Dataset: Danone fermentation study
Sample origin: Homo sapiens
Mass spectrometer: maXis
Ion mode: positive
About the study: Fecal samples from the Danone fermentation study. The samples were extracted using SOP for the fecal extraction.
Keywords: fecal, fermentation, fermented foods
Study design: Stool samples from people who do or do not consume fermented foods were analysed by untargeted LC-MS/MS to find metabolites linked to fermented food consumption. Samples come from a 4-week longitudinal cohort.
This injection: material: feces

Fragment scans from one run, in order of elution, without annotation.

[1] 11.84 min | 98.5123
mz_array = [77.995, 86.005, 87.001, 96.010];
intensity_array = [297, 243, 351, 1000];

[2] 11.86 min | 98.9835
mz_array = [77.925, 82.998, 87.004, 96.010, 98.984];
intensity_array = [55, 27, 332, 114, 1000];

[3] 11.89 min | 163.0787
mz_array = [105.033, 117.975, 139.984, 163.075];
intensity_array = [409, 41, 370, 1000];

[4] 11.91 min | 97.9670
mz_array = [87.009, 96.009];
intensity_array = [397, 1000];

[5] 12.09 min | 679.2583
mz_array = [114.062, 149.065, 265.944, 337.106, 363.774, 365.138, 366.136, 367.156, 609.539, 615.724];
intensity_array = [51, 54, 56, 470, 67, 1000, 346, 39, 48, 44];

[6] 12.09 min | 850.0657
mz_array = [84.042, 583.953, 675.982, 696.006, 712.807, 788.526, 808.006, 809.016, 823.769, 823.925];
intensity_array = [66, 77, 111, 82, 64, 69, 1000, 97, 64, 80];

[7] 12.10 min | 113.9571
mz_array = [90.947, 100.948, 108.957];
intensity_array = [1000, 176, 221];

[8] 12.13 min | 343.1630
mz_array = [105.033, 105.067, 106.037, 149.060, 163.076, 164.076, 192.874, 282.090, 288.012, 338.849];
intensity_array = [423, 24, 41, 26, 1000, 107, 25, 29, 28, 26];

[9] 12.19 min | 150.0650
mz_array = [85.941, 104.009, 105.033, 106.043, 110.012, 123.971, 132.008, 132.986, 144.986, 150.063];
intensity_array = [59, 83, 1000, 80, 80, 64, 117, 80, 141, 715];

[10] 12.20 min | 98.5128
mz_array = [86.984, 87.004, 88.024, 90.947, 95.011, 96.009];
intensity_array = [99, 346, 99, 106, 87, 1000];

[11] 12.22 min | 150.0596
mz_array = [77.038, 105.034, 106.036, 106.860, 113.944, 117.024, 125.962, 126.951, 131.947, 132.004];
intensity_array = [50, 1000, 85, 44, 60, 65, 52, 58, 48, 108];

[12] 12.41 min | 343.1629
mz_array = [105.033, 149.058, 163.075, 164.079, 210.146, 219.265, 283.017, 288.917, 322.384, 331.354];
intensity_array = [241, 20, 1000, 106, 20, 25, 35, 20, 21, 23];

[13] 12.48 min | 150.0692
mz_array = [102.972, 105.034, 110.010, 113.940, 126.980, 128.957, 131.021, 132.004];
intensity_array = [53, 1000, 55, 55, 88, 75, 35, 48];

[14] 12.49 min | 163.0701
mz_array = [105.033, 122.957, 131.971, 134.976, 136.953, 141.965, 153.961, 163.074];
intensity_array = [718, 78, 69, 98, 61, 104, 55, 1000];

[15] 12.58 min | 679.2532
mz_array = [311.057, 337.104, 338.111, 339.099, 362.800, 365.136, 365.207, 366.096, 366.138, 530.950];
intensity_array = [44, 500, 79, 62, 44, 1000, 52, 49, 147, 44];

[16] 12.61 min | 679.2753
mz_array = [337.107, 338.110, 365.136, 366.139, 416.100, 427.936, 478.455, 487.044, 537.989, 583.855];
intensity_array = [344, 132, 1000, 199, 34, 30, 33, 32, 45, 39];

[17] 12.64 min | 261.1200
mz_array = [105.033, 113.958, 135.112, 172.959, 190.966, 215.927, 227.130, 236.883, 243.214, 250.053];
intensity_array = [581, 581, 954, 1000, 488, 512, 744, 790, 628, 790];

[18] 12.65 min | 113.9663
mz_array = [90.917, 90.948, 99.005, 100.944, 108.957, 113.963];
intensity_array = [61, 541, 78, 172, 305, 1000];

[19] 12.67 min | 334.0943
mz_array = [104.992, 105.034, 140.885, 149.060, 150.063, 197.016, 263.844, 297.901, 327.228, 334.097];
intensity_array = [26, 22, 22, 1000, 203, 27, 23, 22, 22, 26];

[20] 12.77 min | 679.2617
mz_array = [75.990, 337.107, 338.111, 365.136, 365.179, 366.140, 386.801, 431.020, 617.098, 641.993];
intensity_array = [58, 535, 193, 1000, 63, 307, 47, 50, 50, 50];

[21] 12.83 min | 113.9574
mz_array = [90.947, 92.976, 97.063, 100.946, 108.956, 110.017];
intensity_array = [1000, 164, 153, 410, 404, 186];

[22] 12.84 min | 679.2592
mz_array = [315.717, 337.106, 338.104, 365.053, 365.137, 366.098, 366.136, 415.721, 558.755, 600.150];
intensity_array = [47, 442, 97, 50, 1000, 61, 318, 50, 46, 57];

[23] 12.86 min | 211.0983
mz_array = [80.947, 105.034, 118.920, 149.060, 150.064, 152.041, 178.999, 179.873, 204.984, 207.796];
intensity_array = [46, 391, 34, 1000, 122, 39, 29, 30, 43, 27];

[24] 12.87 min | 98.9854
mz_array = [78.065, 80.971, 87.004, 95.922, 96.010, 97.011, 98.983];
intensity_array = [68, 57, 350, 120, 131, 101, 1000];

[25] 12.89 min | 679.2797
mz_array = [259.084, 337.104, 338.107, 365.138, 366.138, 377.763, 428.806, 493.907, 503.290, 540.842];
intensity_array = [44, 450, 114, 1000, 139, 44, 56, 34, 31, 39];

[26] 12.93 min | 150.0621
mz_array = [81.052, 88.016, 95.057, 105.034, 106.037, 108.987, 137.127, 144.980, 150.064];
intensity_array = [37, 67, 73, 1000, 90, 35, 51, 103, 493];

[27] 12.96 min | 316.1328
mz_array = [105.033, 149.059, 150.062];
intensity_array = [108, 1000, 103];

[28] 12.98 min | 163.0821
mz_array = [105.032, 106.032, 119.050, 137.062, 143.961];
intensity_array = [1000, 112, 116, 184, 116];

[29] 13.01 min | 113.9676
mz_array = [90.948, 100.943, 102.021, 108.938, 108.960];
intensity_array = [1000, 343, 205, 120, 476];

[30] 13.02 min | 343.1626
mz_array = [78.044, 105.034, 163.075, 164.077, 195.012, 204.003, 215.003, 234.998, 299.880, 318.907];
intensity_array = [43, 480, 1000, 121, 42, 60, 45, 53, 43, 39];
